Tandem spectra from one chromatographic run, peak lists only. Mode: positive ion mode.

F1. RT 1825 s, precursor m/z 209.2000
Tall | 191.0738 167.0036 149.0318
Short | 151.0811

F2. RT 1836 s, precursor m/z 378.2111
Tall | 361.2435 360.1364 318.1305
Medium | 343.2255 342.2200 336.3983 319.2460 261.0382 115.1182 99.1110

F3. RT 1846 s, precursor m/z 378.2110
Tall | 280.0577 279.0538 262.0471 261.0438 236.0671 235.0642
Medium | 360.2881 318.2078 298.0695 254.0783

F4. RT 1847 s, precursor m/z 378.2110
Tall | 361.2525 360.3278 318.3456
Medium | 343.2565 342.1072 262.1435 157.1465 113.1413 111.1389 99.0680

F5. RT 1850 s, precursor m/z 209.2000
Tall | 191.0774 167.0528 148.9788
Short | 163.1517 150.9777 139.1677

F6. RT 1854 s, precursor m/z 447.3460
Tall | 308.1840 290.1186 289.1183 142.1762 141.1384 99.0964 85.0603
Medium | 430.4117 307.2826 86.0975

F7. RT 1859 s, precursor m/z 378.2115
Tall | 280.0572 279.0539 262.0468 261.0433 236.0676
Medium | 360.2524 318.2137 298.0688 297.0650 235.0646

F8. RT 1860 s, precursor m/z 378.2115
Tall | 361.2605 360.2574 318.1490
Medium | 359.2975 343.2952 334.2617 293.0262 141.1245 115.0609 99.1151

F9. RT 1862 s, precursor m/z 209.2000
Tall | 191.0242 167.0568 148.9929
Short | 182.2351 100.1218

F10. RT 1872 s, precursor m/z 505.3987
Tall | 487.5198 445.2775
Medium | 496.9344 488.3423 486.8019 469.4201 461.2557 447.2255 417.3526 329.2912

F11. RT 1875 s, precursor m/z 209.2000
Tall | 191.0565 167.0674 149.0350

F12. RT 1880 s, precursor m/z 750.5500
Tall | 732.6869 692.5220 690.5439
Medium | 733.6544 731.7332 691.4070 689.5995 676.5739 665.1653 620.6572

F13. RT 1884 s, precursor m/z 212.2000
Tall | 195.1147 194.2066 170.1941 169.1761 152.1331 141.1690 86.0826 58.0300
Medium | 171.0795 100.1321

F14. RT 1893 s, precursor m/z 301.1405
Tall | 284.2821 283.3082 245.2149
Medium | 265.2886 213.2156 171.1585 165.1401 155.1704 131.1405 115.0638

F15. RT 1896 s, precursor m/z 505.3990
Tall | 487.3864 445.3712
Medium | 497.0083 488.3446 486.5917 469.3821 459.2325 447.2500 443.3822 417.2494

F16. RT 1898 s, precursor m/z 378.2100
Tall | 280.0576 279.0540 262.0468 261.0437
Medium | 236.0680 99.0438 97.0643
Short | 360.2561 360.1677 167.1038

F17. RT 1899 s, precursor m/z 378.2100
Tall | 361.1875 360.3061
Medium | 343.2405 318.2708 293.0649 262.1369 261.1370 113.1089 111.0302 99.0847

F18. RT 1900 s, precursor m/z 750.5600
Tall | 732.6463 731.7974 690.6361 620.4666
Medium | 733.6224 692.2073 689.6044 665.3230 662.6849 618.4704

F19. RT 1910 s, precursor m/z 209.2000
Tall | 191.0117 167.0938 149.0475
Short | 181.1904 167.8672 166.0991 163.2018 153.1852 139.1462

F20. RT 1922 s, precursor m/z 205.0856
Tall | 205.0860 159.1172 147.0032
Medium | 187.1091 177.1259 172.1318 163.1120 149.1314 135.1163 128.9516

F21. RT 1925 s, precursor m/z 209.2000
Tall | 191.0483 167.0660 149.0280
Short | 139.1468

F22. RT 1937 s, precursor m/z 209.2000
Tall | 191.0429 167.0006 149.0339
Short | 163.1434 151.1176 100.1003

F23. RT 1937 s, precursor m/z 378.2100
Tall | 280.0573 279.0537 262.0472 261.0428
Medium | 298.0690 236.0663 235.0632 97.0643
Short | 360.2124 115.0752

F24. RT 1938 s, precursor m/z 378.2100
Tall | 361.2345 360.2699
Medium | 320.2208 319.2866 318.1738 248.1892 157.0656 141.1190 115.1428 97.1344

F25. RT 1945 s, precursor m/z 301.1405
Tall | 283.2349 282.1768 245.0459 243.1733 171.0095 155.0963
Medium | 241.1207 219.0205 211.0344 123.1243

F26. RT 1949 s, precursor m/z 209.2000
Tall | 191.0405 167.0503 149.0734
Short | 192.0067 189.9062 163.0892 139.1651

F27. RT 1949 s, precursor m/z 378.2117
Tall | 280.0577 279.0537 262.0471 261.0437 236.0674 235.0640
Medium | 360.2300 318.2095 298.0726 297.0616

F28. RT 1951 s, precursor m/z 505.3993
Tall | 488.3494 487.4092 447.2620 445.3084
Medium | 497.2833 486.4492 469.3804 461.3515 443.3948 417.3521

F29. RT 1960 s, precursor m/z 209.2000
Tall | 191.0647 167.0315 149.0424
Short | 153.0585 151.1027 139.1141 133.1139

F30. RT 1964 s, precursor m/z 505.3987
Tall | 488.3725 487.2639
Medium | 496.7426 469.3957 461.2811 447.2916 445.1730 443.4301 417.3484 405.3439

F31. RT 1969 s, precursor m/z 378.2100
Tall | 361.3176 360.2837 318.1976
Medium | 342.2856 331.2599 322.2542 248.1874 215.1791 141.1204 113.0152

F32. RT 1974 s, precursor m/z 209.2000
Tall | 191.0642 167.0610 149.0626
Short | 163.1328 151.1539 139.1416 135.1656 123.1592

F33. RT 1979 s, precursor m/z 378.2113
Tall | 280.0576 279.0542 262.0469 261.0433 235.0642
Medium | 360.2587 298.0661 253.0746 236.0680
Short | 297.0652

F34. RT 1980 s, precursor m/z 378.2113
Tall | 361.2272 360.3026
Medium | 319.2509 318.0934 293.0933 289.2685 262.0917 248.2638 99.0458 97.0812

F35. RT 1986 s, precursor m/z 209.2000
Tall | 191.0757 166.9891 149.0087
Short | 189.8170 182.2101 153.1575 151.1993

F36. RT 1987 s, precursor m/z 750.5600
Tall | 733.5443 732.7720 732.1541 692.4471 690.5817 665.3170
Medium | 689.6379 687.1765 674.1154 494.2952

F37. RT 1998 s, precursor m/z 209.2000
Tall | 191.0161 166.9891 149.0230
Short | 182.2159 152.0379 151.1239 139.1331

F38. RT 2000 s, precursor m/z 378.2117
Tall | 361.1750 360.2634 318.2832
Medium | 343.3026 334.1558 320.2739 319.3092 315.2844 141.0508 115.0430

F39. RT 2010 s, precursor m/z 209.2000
Tall | 191.0194 167.0444 149.0241
Short | 181.1305 163.1870 152.1025 139.1429

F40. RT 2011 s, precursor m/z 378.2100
Tall | 280.0574 279.0542 262.0468 261.0440
Medium | 360.2622 298.0688 236.0673 235.0651
Short | 297.0641 141.0913

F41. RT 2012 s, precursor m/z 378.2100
Tall | 361.2898 360.3460 318.1623
Medium | 359.3614 342.2657 319.1544 290.2278 248.0816 99.1119 97.1062

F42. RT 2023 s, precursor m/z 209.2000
Tall | 191.0031 167.0253 149.0540
Short | 151.1260 139.1720

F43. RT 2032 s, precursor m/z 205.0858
Tall | 205.0869
Medium | 187.1114 179.1161 177.1295 163.1115 159.1170 149.0985 147.0029 135.0797 128.9400

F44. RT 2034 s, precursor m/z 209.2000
Tall | 190.9885 167.0045 148.9823
Short | 192.0616 182.2011 168.1558 151.1251 139.1852 135.1725

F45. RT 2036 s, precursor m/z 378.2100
Tall | 280.0575 279.0541 262.0475 261.0436
Medium | 360.2527 297.0658 236.0674
Short | 322.0650 201.0653 99.0437

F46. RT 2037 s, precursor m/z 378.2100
Tall | 361.2489 360.2855 318.1491
Medium | 359.3405 350.3786 320.1896 157.1402 115.0669 113.1435 97.0307

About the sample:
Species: Homo sapiens
Acquired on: LTQ Orbitrap Velos
Run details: extract: chloroform/methanol lipid phase (MPLEx); material: hepatocarcinoma cell line cells; time: 24 h; method: lipidomics LC-MS/MS positive mode, LTQ Orbitrap Velos; treatment: mock infection (no virus)
Title: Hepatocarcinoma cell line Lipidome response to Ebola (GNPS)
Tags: omics, lipidomics, Ebola
